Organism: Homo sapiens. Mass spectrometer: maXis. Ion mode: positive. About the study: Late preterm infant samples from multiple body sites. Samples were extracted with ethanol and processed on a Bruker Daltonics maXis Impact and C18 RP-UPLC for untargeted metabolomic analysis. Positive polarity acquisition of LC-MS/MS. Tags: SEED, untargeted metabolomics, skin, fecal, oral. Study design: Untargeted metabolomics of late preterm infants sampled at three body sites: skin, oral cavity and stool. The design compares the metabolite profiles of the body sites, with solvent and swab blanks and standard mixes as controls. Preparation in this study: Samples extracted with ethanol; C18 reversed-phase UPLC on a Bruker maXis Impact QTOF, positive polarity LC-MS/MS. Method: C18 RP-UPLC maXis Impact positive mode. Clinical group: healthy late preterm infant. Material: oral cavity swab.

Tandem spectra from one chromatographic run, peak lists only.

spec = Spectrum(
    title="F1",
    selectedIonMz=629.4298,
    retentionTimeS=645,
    mzs=np.array([117.0918, 157.1048, 174.0734, 175.0698, 175.1341, 203.0931, 204.0919, 232.1149, 249.0631, 307.1056, 313.1988, 331.2103, 351.2247, 365.1446, 371.2436, 380.2472, 380.7496, 389.2525, 409.2672, 409.7699, 438.2896, 438.7899, 447.2931, 448.2954, 467.3111, 467.8134, 496.3333, 505.3345, 506.3390, 525.3502, 554.3730, 563.3777, 564.3815, 621.4200, 622.4207, 629.4310]),
    intensities=np.array([69, 37, 56, 43, 49, 41, 31, 38, 34, 32, 49, 39, 36, 33, 45, 69, 33, 136, 67, 40, 91, 43, 153, 54, 83, 44, 55, 152, 42, 48, 35, 110, 47, 133, 48, 999])
)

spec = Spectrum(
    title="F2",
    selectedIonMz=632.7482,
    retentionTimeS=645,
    mzs=np.array([155.0801, 174.0734, 175.0701, 203.0951, 204.0918, 209.0323, 211.0276, 232.1147, 233.1123, 247.0474, 249.0621, 251.0590, 261.1347, 262.1344, 305.0898, 307.1051, 365.1469, 367.1428, 389.2525, 423.1925, 425.1885, 447.2956, 481.2295, 505.3382, 539.2735, 563.3807, 597.3129, 621.4175, 622.4241, 628.7605, 629.0968, 629.4321, 629.7661, 630.0977, 630.4354]),
    intensities=np.array([32, 137, 45, 82, 40, 69, 35, 86, 30, 63, 91, 43, 53, 32, 44, 66, 66, 39, 40, 76, 35, 48, 52, 68, 40, 88, 43, 100, 36, 48, 513, 999, 650, 193, 66])
)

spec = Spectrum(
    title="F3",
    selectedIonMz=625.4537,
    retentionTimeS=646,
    mzs=np.array([117.0916, 157.1226, 174.0724, 175.1339, 186.1234, 232.1159, 233.1754, 313.1996, 331.2093, 351.2252, 371.2417, 380.2472, 380.7510, 389.2522, 409.2682, 409.7708, 438.2884, 438.7911, 447.2936, 448.2964, 467.3103, 467.8152, 477.9879, 496.3322, 496.8340, 505.3339, 506.3403, 525.3543, 540.0060, 558.0185, 563.3750, 564.3827, 621.4174, 622.0297, 622.4231, 623.0314]),
    intensities=np.array([115, 39, 55, 79, 48, 39, 43, 70, 54, 59, 50, 77, 46, 161, 109, 59, 105, 60, 194, 49, 96, 59, 40, 61, 46, 150, 42, 50, 100, 45, 127, 40, 174, 999, 53, 228])
)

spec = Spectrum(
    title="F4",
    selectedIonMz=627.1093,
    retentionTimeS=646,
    mzs=np.array([99.0812, 115.0763, 117.0918, 157.1036, 157.1225, 174.0730, 175.1338, 186.1241, 203.0924, 204.0910, 232.1149, 233.1739, 313.1992, 331.2107, 351.2256, 371.2420, 380.2472, 380.7469, 389.2526, 409.2682, 409.7711, 438.2892, 438.7910, 447.2934, 448.2983, 467.3118, 467.8127, 496.3298, 496.8323, 505.3347, 506.3375, 525.3510, 563.3770, 564.3810, 621.4189, 622.4222]),
    intensities=np.array([264, 217, 484, 214, 255, 310, 519, 273, 259, 209, 302, 261, 421, 308, 264, 272, 500, 201, 858, 451, 241, 480, 237, 999, 247, 551, 229, 367, 208, 883, 224, 235, 634, 201, 853, 323])
)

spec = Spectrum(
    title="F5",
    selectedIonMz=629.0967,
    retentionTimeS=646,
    mzs=np.array([117.0911, 157.1031, 174.0735, 175.0704, 175.1332, 203.0941, 209.0321, 232.1147, 233.1145, 233.1744, 249.0625, 313.1994, 331.2090, 351.2245, 365.1474, 371.2426, 380.2490, 389.2514, 409.2675, 409.7693, 423.1913, 438.2902, 438.7917, 447.2932, 448.2959, 467.3108, 496.3336, 496.8310, 505.3362, 506.3381, 525.3515, 563.3760, 564.3793, 621.4186, 622.4220, 629.0965]),
    intensities=np.array([46, 22, 36, 21, 42, 33, 20, 41, 26, 22, 27, 34, 30, 22, 20, 24, 35, 82, 45, 24, 24, 52, 27, 101, 25, 42, 32, 20, 85, 20, 25, 82, 23, 87, 31, 999])
)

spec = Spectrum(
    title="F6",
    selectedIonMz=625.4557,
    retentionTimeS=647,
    mzs=np.array([99.0814, 117.0912, 157.1039, 175.1335, 203.0930, 232.1141, 233.1738, 313.1999, 331.2111, 351.2262, 351.7291, 371.2391, 380.2472, 380.7476, 389.2514, 409.2686, 409.7701, 438.2876, 438.7910, 447.2929, 448.2973, 467.3091, 467.8134, 477.9871, 496.3314, 496.8308, 505.3363, 506.3406, 525.3528, 540.0045, 554.3733, 563.3765, 621.4185, 622.0295, 622.4240, 623.0324]),
    intensities=np.array([36, 103, 45, 85, 39, 46, 45, 69, 53, 51, 36, 38, 73, 41, 158, 126, 61, 72, 68, 190, 58, 107, 53, 42, 69, 39, 142, 52, 51, 99, 36, 128, 128, 999, 53, 230])
)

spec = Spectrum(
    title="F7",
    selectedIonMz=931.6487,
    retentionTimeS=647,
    mzs=np.array([87.0446, 99.0817, 115.0764, 117.0913, 157.1041, 157.1210, 175.1333, 186.1254, 215.1464, 233.1746, 244.1656, 273.1884, 313.2010, 331.2109, 389.2513, 447.2922, 448.3011, 505.3363, 506.3379, 563.3780, 564.3808, 621.4166, 622.4240, 679.4602, 680.4637, 737.5026, 738.5099, 795.5449, 796.5466, 853.5850, 854.5908, 911.6276, 912.6365, 929.1697, 929.6654, 931.6462]),
    intensities=np.array([19, 46, 25, 77, 61, 52, 83, 90, 37, 46, 25, 28, 18, 33, 69, 88, 20, 82, 24, 87, 25, 112, 35, 102, 43, 96, 44, 91, 39, 57, 40, 37, 19, 29, 26, 999])
)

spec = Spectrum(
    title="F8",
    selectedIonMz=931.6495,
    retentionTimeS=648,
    mzs=np.array([81.0319, 87.0444, 99.0814, 115.0766, 117.0912, 157.1044, 157.1237, 175.1323, 186.1248, 215.1456, 233.1763, 244.1696, 273.1871, 331.2094, 371.2411, 389.2509, 447.2950, 448.2977, 505.3340, 506.3398, 563.3752, 564.3822, 621.4194, 622.4249, 679.4597, 680.4645, 737.5031, 738.5112, 795.5428, 796.5472, 853.5876, 854.5940, 911.6280, 929.1690, 929.6698, 931.6475]),
    intensities=np.array([24, 24, 62, 32, 105, 47, 65, 94, 76, 59, 48, 27, 23, 34, 24, 68, 103, 25, 86, 24, 97, 36, 111, 36, 95, 43, 114, 38, 81, 28, 61, 33, 38, 26, 26, 999])
)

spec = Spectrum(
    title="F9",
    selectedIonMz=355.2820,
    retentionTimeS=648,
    mzs=np.array([105.0350, 115.9640, 133.9752, 149.0616, 353.2298, 355.2826]),
    intensities=np.array([117, 44, 47, 93, 49, 999])
)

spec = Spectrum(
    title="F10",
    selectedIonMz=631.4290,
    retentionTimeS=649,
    mzs=np.array([174.0737, 203.0937, 232.1145, 249.0634, 447.2945, 563.3781, 621.4171, 628.7617, 629.0961, 629.4314, 629.7656]),
    intensities=np.array([39, 38, 33, 34, 33, 32, 46, 914, 999, 629, 258])
)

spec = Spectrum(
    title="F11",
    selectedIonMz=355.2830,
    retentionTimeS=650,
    mzs=np.array([105.0318, 133.9760, 149.0632, 355.2825]),
    intensities=np.array([122, 75, 77, 999])
)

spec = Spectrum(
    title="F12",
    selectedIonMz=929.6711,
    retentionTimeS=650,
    mzs=np.array([87.0454, 99.0811, 115.0751, 117.0913, 157.1025, 157.1231, 159.1405, 175.1339, 186.1248, 206.1422, 215.1453, 233.1765, 244.1672, 255.1584, 273.1881, 291.2163, 313.1947, 331.2274, 389.2547, 447.2942, 505.3356, 506.3424, 563.3785, 564.3813, 621.4188, 622.4230, 679.4619, 680.4655, 737.5060, 738.5074, 795.5450, 796.5482, 853.5837, 854.5873, 911.6292, 929.6749]),
    intensities=np.array([239, 463, 290, 878, 261, 379, 124, 999, 529, 160, 212, 893, 272, 129, 194, 147, 142, 228, 342, 601, 601, 171, 782, 187, 666, 201, 640, 246, 718, 210, 550, 292, 519, 194, 409, 355])
)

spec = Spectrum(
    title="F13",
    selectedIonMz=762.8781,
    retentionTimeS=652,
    mzs=np.array([99.0817, 115.0759, 117.0919, 157.1050, 157.1205, 175.1339, 186.1257, 233.1746, 313.1993, 331.2109, 351.2260, 371.2437, 380.2473, 389.2494, 409.2658, 438.2891, 438.7911, 447.2955, 467.3108, 467.8130, 496.3282, 496.8320, 505.3344, 525.3528, 525.8506, 554.3748, 554.8752, 563.3758, 564.3791, 583.3979, 612.4142, 621.4205, 679.4611, 680.4615, 737.5038, 738.5107]),
    intensities=np.array([305, 381, 795, 366, 320, 775, 498, 414, 281, 260, 327, 264, 337, 524, 626, 574, 377, 811, 999, 460, 513, 328, 573, 516, 418, 551, 321, 602, 311, 354, 250, 479, 846, 248, 701, 377])
)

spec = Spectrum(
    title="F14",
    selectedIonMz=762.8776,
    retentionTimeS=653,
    mzs=np.array([99.0808, 108.0868, 117.0912, 157.1062, 157.1221, 175.1343, 186.1253, 215.1458, 233.1760, 273.1910, 313.1999, 351.2221, 380.2466, 389.2517, 409.2689, 438.2882, 438.7921, 447.2921, 467.3105, 467.8112, 496.3304, 496.8330, 505.3347, 506.3378, 525.3506, 525.8542, 554.3739, 563.3801, 564.3816, 583.3913, 583.8962, 621.4193, 679.4635, 680.4597, 737.5028, 738.5017]),
    intensities=np.array([518, 333, 754, 408, 454, 754, 503, 300, 640, 258, 347, 300, 375, 792, 854, 785, 335, 999, 762, 352, 749, 465, 658, 265, 520, 483, 432, 550, 283, 317, 269, 684, 765, 260, 831, 283])
)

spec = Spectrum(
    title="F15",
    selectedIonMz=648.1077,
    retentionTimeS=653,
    mzs=np.array([99.0816, 115.0761, 117.0909, 156.9892, 174.0753, 175.1324, 203.0951, 209.0322, 232.1123, 233.1093, 233.1787, 261.1367, 290.1550, 331.2113, 337.1054, 338.1067, 379.2419, 380.2448, 387.2370, 389.2502, 409.2689, 409.7639, 438.2877, 438.7914, 445.2817, 447.2944, 467.3079, 496.3252, 503.3174, 505.3346, 525.8583, 561.3639, 563.3740, 583.3900, 621.4154, 648.1083]),
    intensities=np.array([46, 79, 84, 42, 80, 72, 40, 41, 66, 44, 37, 46, 46, 48, 558, 74, 34, 80, 54, 128, 73, 37, 57, 58, 53, 156, 48, 75, 42, 171, 36, 64, 120, 34, 99, 999])
)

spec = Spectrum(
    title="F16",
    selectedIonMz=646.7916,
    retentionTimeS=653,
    mzs=np.array([99.0802, 115.0758, 117.0912, 174.0732, 175.1342, 186.1225, 203.0939, 232.1126, 233.1760, 261.1370, 307.1029, 313.1986, 331.2061, 337.1053, 351.2263, 371.2408, 380.2469, 387.2367, 389.2503, 409.2717, 429.2830, 438.2914, 438.7885, 445.2774, 447.2938, 467.3121, 496.3299, 496.8309, 503.3179, 505.3370, 525.3455, 561.3571, 563.3752, 619.4059, 621.4196, 622.4219]),
    intensities=np.array([193, 246, 348, 201, 348, 162, 377, 174, 181, 250, 147, 204, 160, 999, 208, 175, 323, 174, 458, 424, 146, 274, 138, 215, 491, 314, 274, 145, 187, 399, 220, 154, 491, 161, 356, 141])
)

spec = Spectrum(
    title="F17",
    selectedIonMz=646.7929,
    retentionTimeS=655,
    mzs=np.array([99.0819, 115.0759, 117.0919, 157.1044, 174.0713, 175.1337, 186.1259, 203.0947, 232.1153, 233.1750, 313.1984, 331.2122, 337.1042, 351.2231, 371.2390, 380.2458, 387.2361, 389.2503, 409.2674, 409.7714, 438.2851, 438.7946, 445.2812, 447.2932, 467.3085, 467.8110, 496.3311, 496.8378, 503.3185, 505.3342, 506.3397, 525.8541, 554.3737, 563.3767, 621.4176, 622.4152]),
    intensities=np.array([256, 374, 544, 250, 175, 393, 289, 293, 200, 235, 252, 230, 999, 230, 205, 389, 236, 806, 414, 182, 440, 297, 233, 870, 472, 179, 326, 181, 268, 699, 228, 180, 182, 618, 752, 205])
)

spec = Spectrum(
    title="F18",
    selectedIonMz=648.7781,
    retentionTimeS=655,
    mzs=np.array([99.0808, 115.0751, 117.0915, 174.0721, 175.1330, 186.1244, 203.0926, 233.1772, 313.1982, 337.1046, 338.1094, 351.2267, 371.2434, 380.2465, 389.2494, 409.2678, 409.7683, 438.2911, 438.7899, 445.2758, 447.2940, 448.2912, 467.3088, 467.8123, 496.3275, 496.8277, 503.3154, 505.3342, 506.3349, 525.3508, 554.3735, 563.3755, 564.3869, 621.4205, 622.4235, 648.7782]),
    intensities=np.array([49, 60, 110, 67, 50, 61, 52, 45, 57, 445, 85, 62, 66, 93, 168, 138, 64, 115, 55, 44, 195, 51, 130, 63, 82, 46, 47, 172, 50, 104, 64, 159, 42, 139, 52, 999])
)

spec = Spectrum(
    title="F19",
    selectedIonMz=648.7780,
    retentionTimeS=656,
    mzs=np.array([99.0807, 117.0912, 157.1056, 157.1210, 174.0720, 175.1334, 186.1253, 203.0939, 232.1166, 233.1747, 313.1996, 331.2092, 337.1049, 338.1077, 342.2215, 351.2252, 371.2414, 380.2446, 380.7494, 389.2501, 409.2664, 409.7693, 438.2892, 438.7905, 447.2925, 448.2963, 467.3091, 496.3293, 496.8326, 505.3364, 525.3503, 563.3768, 564.3797, 621.4188, 622.4154, 648.7777]),
    intensities=np.array([42, 101, 49, 40, 47, 71, 42, 44, 52, 47, 61, 49, 291, 46, 39, 53, 66, 111, 49, 153, 129, 50, 104, 44, 187, 44, 94, 82, 39, 151, 63, 140, 42, 165, 52, 999])
)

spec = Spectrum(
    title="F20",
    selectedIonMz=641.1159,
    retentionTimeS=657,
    mzs=np.array([115.0762, 117.0910, 157.1027, 157.1228, 175.1323, 186.1243, 233.1738, 313.2003, 331.2101, 351.2259, 371.2390, 380.2450, 380.7491, 387.2346, 389.2508, 409.2668, 409.7690, 437.2793, 438.2890, 438.7882, 445.2780, 447.2932, 448.2971, 467.3079, 467.8084, 496.3310, 496.8346, 503.3217, 505.3329, 506.3419, 525.3521, 563.3756, 564.3819, 621.4178, 638.0957, 638.4263]),
    intensities=np.array([369, 604, 327, 236, 463, 270, 280, 251, 348, 272, 245, 448, 166, 219, 576, 541, 198, 186, 542, 212, 263, 999, 162, 343, 223, 343, 191, 159, 783, 216, 181, 448, 173, 443, 255, 228])
)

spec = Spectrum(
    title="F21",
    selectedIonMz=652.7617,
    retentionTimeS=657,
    mzs=np.array([155.0794, 174.0724, 175.0700, 175.1336, 191.0222, 203.0947, 204.0921, 207.0173, 209.0316, 232.1141, 233.1113, 247.0463, 249.0637, 251.0591, 261.1349, 289.0946, 290.1575, 305.0901, 307.1043, 337.1052, 338.1080, 365.1471, 389.2524, 423.1870, 447.2945, 481.2272, 505.3353, 539.2692, 563.3732, 597.3159, 621.4203, 648.7809, 649.1127, 649.4492, 649.7789, 652.7681]),
    intensities=np.array([94, 218, 77, 54, 52, 152, 58, 54, 99, 90, 48, 68, 175, 90, 96, 66, 91, 84, 86, 999, 197, 108, 69, 108, 88, 84, 109, 83, 115, 84, 111, 101, 354, 350, 143, 51])
)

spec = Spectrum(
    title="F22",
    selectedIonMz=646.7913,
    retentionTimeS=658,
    mzs=np.array([99.0812, 115.0764, 117.0917, 157.1054, 157.1219, 174.0732, 175.1331, 186.1260, 232.1147, 233.1762, 313.2001, 331.2098, 337.1042, 351.2261, 371.2396, 380.2480, 389.2511, 409.2678, 409.7702, 438.2893, 438.7902, 447.2937, 448.2967, 467.3121, 467.8102, 496.3306, 496.8354, 503.3186, 505.3352, 506.3385, 525.3503, 554.3735, 563.3786, 564.3781, 621.4187, 622.4230]),
    intensities=np.array([292, 222, 760, 212, 286, 189, 373, 347, 246, 333, 391, 229, 437, 244, 271, 448, 803, 664, 326, 524, 257, 955, 262, 605, 277, 432, 197, 205, 999, 227, 198, 211, 667, 253, 815, 242])
)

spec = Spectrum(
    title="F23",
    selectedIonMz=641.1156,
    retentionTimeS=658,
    mzs=np.array([87.0441, 115.0768, 117.0918, 157.1066, 157.1205, 175.1329, 186.1250, 215.1463, 233.1759, 313.2001, 331.2112, 351.2272, 371.2421, 380.2498, 380.7486, 389.2522, 390.2558, 409.2675, 409.7675, 429.2863, 438.2890, 447.2932, 448.2963, 467.3093, 467.8120, 496.3309, 496.8349, 503.3194, 505.3359, 506.3429, 525.3549, 563.3759, 621.4186, 638.0944, 638.4264, 638.7665]),
    intensities=np.array([229, 253, 685, 250, 248, 525, 257, 166, 310, 173, 219, 249, 248, 396, 161, 830, 184, 469, 234, 190, 654, 999, 231, 476, 206, 440, 221, 168, 804, 161, 245, 657, 549, 244, 229, 177])
)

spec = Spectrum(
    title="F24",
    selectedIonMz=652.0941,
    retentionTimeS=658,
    mzs=np.array([174.0719, 203.0945, 232.1146, 233.1111, 247.0503, 249.0636, 261.1352, 307.1051, 337.1053, 338.1093, 365.1458, 447.2924, 481.2286, 539.2668, 563.3770, 597.3126, 621.4194, 648.1078, 648.4435, 648.7777, 649.1129, 649.4456, 649.7776]),
    intensities=np.array([59, 57, 50, 31, 45, 41, 48, 36, 236, 49, 37, 38, 38, 36, 49, 40, 50, 64, 771, 999, 594, 173, 68])
)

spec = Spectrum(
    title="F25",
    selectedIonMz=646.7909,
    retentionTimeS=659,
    mzs=np.array([99.0808, 115.0761, 117.0918, 157.1049, 157.1206, 175.1333, 186.1254, 232.1160, 233.1750, 313.2016, 331.2097, 337.1051, 351.2269, 371.2416, 380.2465, 389.2507, 409.2684, 409.7696, 429.2849, 438.2878, 438.7906, 447.2931, 448.2971, 467.3105, 467.8104, 496.3301, 496.8314, 505.3344, 506.3425, 525.3513, 525.8564, 554.3713, 563.3782, 564.3813, 621.4189, 622.4225]),
    intensities=np.array([164, 178, 558, 215, 191, 383, 230, 165, 186, 266, 239, 270, 230, 238, 449, 807, 605, 233, 149, 537, 272, 999, 194, 408, 243, 341, 194, 854, 195, 298, 148, 175, 743, 189, 752, 252])
)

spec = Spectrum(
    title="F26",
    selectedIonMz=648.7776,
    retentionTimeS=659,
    mzs=np.array([99.0812, 115.0760, 117.0908, 157.1024, 174.0724, 175.1332, 186.1253, 233.1762, 313.1983, 331.2085, 337.1051, 351.2259, 371.2422, 380.2475, 380.7499, 389.2505, 390.2543, 409.2681, 409.7693, 438.2880, 438.7902, 447.2924, 448.2978, 467.3105, 467.8107, 496.3309, 496.8321, 505.3347, 506.3359, 525.3528, 554.3742, 563.3768, 564.3790, 621.4185, 622.4211, 648.7780]),
    intensities=np.array([30, 34, 79, 34, 42, 46, 37, 39, 58, 39, 137, 61, 41, 83, 35, 149, 33, 102, 42, 117, 41, 170, 39, 113, 55, 85, 60, 139, 52, 58, 36, 126, 41, 156, 62, 999])
)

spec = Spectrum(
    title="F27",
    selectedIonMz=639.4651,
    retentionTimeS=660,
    mzs=np.array([99.0813, 115.0765, 117.0913, 157.1061, 157.1222, 175.1342, 186.1245, 233.1755, 313.1983, 331.2105, 351.2270, 371.2410, 380.2482, 380.7457, 389.2509, 409.2683, 409.7686, 429.2818, 438.2883, 438.7902, 447.2946, 448.2975, 467.3097, 467.8129, 496.3312, 496.8324, 505.3351, 506.3406, 525.3523, 525.8524, 554.3738, 563.3777, 564.3785, 603.4088, 621.4177, 622.4218]),
    intensities=np.array([224, 178, 683, 237, 319, 515, 312, 349, 295, 202, 384, 289, 470, 172, 711, 787, 303, 189, 590, 296, 999, 205, 514, 270, 302, 198, 529, 218, 204, 216, 177, 455, 181, 193, 522, 180])
)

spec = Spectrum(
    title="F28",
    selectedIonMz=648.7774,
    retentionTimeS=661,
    mzs=np.array([99.0818, 117.0913, 157.1049, 174.0718, 175.1329, 186.1251, 232.1150, 233.1749, 249.0630, 313.1996, 331.2098, 337.1052, 351.2254, 371.2401, 380.2464, 389.2518, 409.2687, 409.7686, 438.2890, 438.7921, 447.2933, 448.2956, 467.3109, 467.8094, 496.3311, 496.8329, 505.3351, 506.3388, 525.3530, 525.8527, 554.3732, 563.3759, 564.3788, 621.4175, 622.4216, 648.7776]),
    intensities=np.array([37, 80, 38, 43, 61, 44, 41, 32, 35, 54, 47, 123, 50, 50, 86, 139, 99, 46, 118, 44, 173, 46, 102, 38, 73, 41, 146, 40, 44, 36, 35, 136, 36, 129, 40, 999])
)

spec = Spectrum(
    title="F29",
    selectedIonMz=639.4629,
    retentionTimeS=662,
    mzs=np.array([108.0861, 115.0748, 117.0912, 157.1047, 157.1207, 175.1342, 186.1243, 233.1754, 313.1996, 331.2076, 342.2231, 351.2274, 371.2404, 380.2477, 380.7479, 389.2513, 390.2566, 409.2684, 409.7688, 429.2831, 438.2893, 438.7915, 447.2938, 448.2990, 467.3081, 467.8116, 496.3302, 496.8337, 505.3344, 506.3398, 525.3554, 554.3722, 563.3784, 564.3804, 621.4210, 622.4206]),
    intensities=np.array([214, 211, 738, 322, 218, 496, 326, 309, 435, 278, 169, 236, 340, 521, 285, 763, 161, 673, 318, 188, 719, 330, 999, 235, 634, 270, 438, 203, 842, 204, 255, 179, 581, 163, 440, 212])
)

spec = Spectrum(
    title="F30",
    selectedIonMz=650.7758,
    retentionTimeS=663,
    mzs=np.array([337.1051, 648.1091, 648.4435, 648.7777, 649.1127]),
    intensities=np.array([64, 839, 999, 593, 254])
)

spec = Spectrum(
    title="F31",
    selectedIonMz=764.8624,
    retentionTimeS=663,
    mzs=np.array([99.0819, 117.0912, 175.1330, 186.1242, 215.1467, 233.1769, 313.2007, 351.2289, 380.2443, 380.7475, 389.2522, 409.2692, 409.7703, 438.2907, 438.7887, 447.2963, 467.3095, 467.8143, 496.3310, 496.8297, 505.3353, 506.3369, 525.3515, 525.8513, 554.3738, 554.8741, 563.3730, 583.3937, 583.8917, 621.4238, 641.4396, 679.4604, 680.4647, 737.5013, 738.5049, 764.8622]),
    intensities=np.array([87, 122, 133, 118, 82, 69, 67, 72, 123, 67, 120, 142, 91, 220, 89, 166, 208, 98, 185, 87, 139, 64, 163, 96, 94, 79, 104, 62, 57, 110, 56, 153, 71, 172, 87, 999])
)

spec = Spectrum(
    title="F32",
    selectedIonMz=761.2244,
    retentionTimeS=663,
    mzs=np.array([99.0817, 115.0755, 117.0917, 157.1038, 157.1226, 175.1345, 186.1245, 215.1444, 233.1752, 313.1960, 342.2200, 351.2234, 380.2456, 389.2487, 409.2685, 409.7694, 438.2879, 438.7906, 447.2934, 448.2984, 467.3092, 467.8131, 496.3297, 496.8290, 505.3331, 525.3530, 525.8517, 554.3716, 554.8746, 563.3760, 583.3893, 612.9158, 621.4185, 679.4616, 737.4987, 738.5070]),
    intensities=np.array([347, 247, 999, 301, 295, 633, 436, 245, 364, 222, 297, 275, 543, 510, 571, 380, 827, 395, 675, 221, 847, 436, 774, 360, 492, 566, 447, 444, 211, 511, 257, 226, 506, 685, 483, 224])
)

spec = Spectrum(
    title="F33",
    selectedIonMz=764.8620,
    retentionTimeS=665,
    mzs=np.array([99.0807, 117.0914, 157.1045, 157.1239, 175.1330, 186.1248, 215.1442, 233.1745, 273.1901, 351.2266, 371.2437, 380.2458, 389.2529, 409.2683, 409.7708, 438.2866, 438.7886, 439.2938, 447.2924, 467.3102, 467.8146, 496.3312, 496.8319, 505.3315, 525.3550, 525.8486, 554.3719, 554.8764, 563.3739, 583.3967, 583.8954, 612.4210, 621.4154, 679.4611, 737.5023, 764.8621]),
    intensities=np.array([88, 136, 67, 77, 145, 107, 54, 57, 54, 71, 57, 134, 131, 188, 59, 195, 83, 61, 164, 240, 108, 226, 100, 137, 100, 68, 87, 87, 109, 76, 69, 56, 103, 146, 158, 999])
)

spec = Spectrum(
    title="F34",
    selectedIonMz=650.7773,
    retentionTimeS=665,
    mzs=np.array([337.1046, 648.1084, 648.4437, 648.7786, 649.1120]),
    intensities=np.array([79, 799, 999, 596, 254])
)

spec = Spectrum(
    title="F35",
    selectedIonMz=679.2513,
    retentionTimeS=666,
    mzs=np.array([337.1047, 338.1104, 365.1368, 366.1398]),
    intensities=np.array([517, 109, 999, 211])
)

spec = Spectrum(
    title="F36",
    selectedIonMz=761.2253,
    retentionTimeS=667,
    mzs=np.array([99.0806, 108.0858, 115.0766, 117.0920, 157.1040, 157.1240, 175.1336, 186.1256, 233.1771, 273.1885, 313.1996, 331.2101, 371.2411, 380.2454, 380.7473, 389.2521, 409.2678, 409.7701, 438.2884, 438.7912, 447.2915, 467.3123, 467.8105, 496.3337, 496.8344, 505.3337, 525.3489, 525.8574, 554.3723, 554.8717, 563.3755, 583.3940, 621.4182, 679.4590, 737.5048, 738.5110]),
    intensities=np.array([335, 279, 257, 836, 551, 428, 722, 510, 436, 297, 384, 328, 382, 484, 412, 607, 881, 566, 999, 492, 914, 955, 479, 763, 589, 664, 682, 503, 656, 428, 688, 504, 713, 758, 866, 378])
)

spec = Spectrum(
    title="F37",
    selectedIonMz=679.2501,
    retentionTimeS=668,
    mzs=np.array([337.1056, 338.1075, 365.1367, 366.1407]),
    intensities=np.array([549, 91, 999, 211])
)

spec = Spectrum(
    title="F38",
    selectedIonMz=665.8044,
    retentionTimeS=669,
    mzs=np.array([115.0764, 117.0906, 157.1217, 174.0734, 175.1330, 186.1248, 203.0923, 232.1148, 313.2004, 331.2108, 351.2267, 371.2406, 380.2477, 387.2350, 389.2518, 409.2672, 409.7673, 438.2884, 438.7859, 445.2761, 447.2927, 466.3004, 467.3096, 467.8100, 496.3303, 503.3193, 505.3334, 525.3497, 525.8526, 554.3693, 561.3638, 563.3799, 619.4024, 621.4178, 622.4194, 663.4683]),
    intensities=np.array([523, 728, 490, 430, 671, 418, 346, 315, 253, 237, 387, 336, 411, 249, 770, 705, 220, 715, 267, 426, 999, 221, 657, 268, 470, 325, 687, 481, 263, 244, 331, 582, 326, 541, 246, 405])
)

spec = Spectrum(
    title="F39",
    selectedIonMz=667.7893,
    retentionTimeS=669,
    mzs=np.array([115.0757, 117.0908, 157.1229, 174.0722, 175.1344, 203.0928, 232.1144, 233.1744, 261.1355, 313.1945, 351.2250, 380.2462, 387.2339, 389.2507, 409.2666, 409.7684, 438.2899, 445.2760, 447.2932, 448.2995, 467.3116, 467.8129, 496.3323, 496.8324, 505.3351, 506.3418, 525.3511, 554.3734, 561.3657, 563.3749, 621.4203, 622.4226, 665.5742, 667.7914]),
    intensities=np.array([41, 58, 34, 43, 50, 47, 30, 34, 34, 34, 33, 38, 36, 53, 70, 31, 57, 50, 122, 34, 77, 33, 40, 32, 76, 36, 46, 37, 33, 96, 96, 32, 41, 999])
)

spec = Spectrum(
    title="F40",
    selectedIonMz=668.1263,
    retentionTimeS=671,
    mzs=np.array([99.0806, 115.0764, 117.0922, 157.1046, 157.1239, 175.1324, 233.1764, 261.1348, 313.2013, 351.2238, 365.1382, 371.2378, 380.2477, 389.2492, 409.2666, 409.7710, 438.2872, 438.7923, 445.2784, 447.2935, 448.2955, 467.3131, 467.8112, 496.3305, 496.8354, 503.3190, 505.3345, 525.3540, 554.3724, 561.3669, 563.3798, 564.3825, 619.4044, 621.4158, 622.4245, 668.1262]),
    intensities=np.array([53, 45, 100, 45, 45, 64, 49, 46, 69, 52, 48, 50, 75, 143, 119, 72, 135, 56, 54, 149, 45, 109, 58, 94, 49, 49, 125, 69, 47, 43, 117, 53, 51, 128, 52, 999])
)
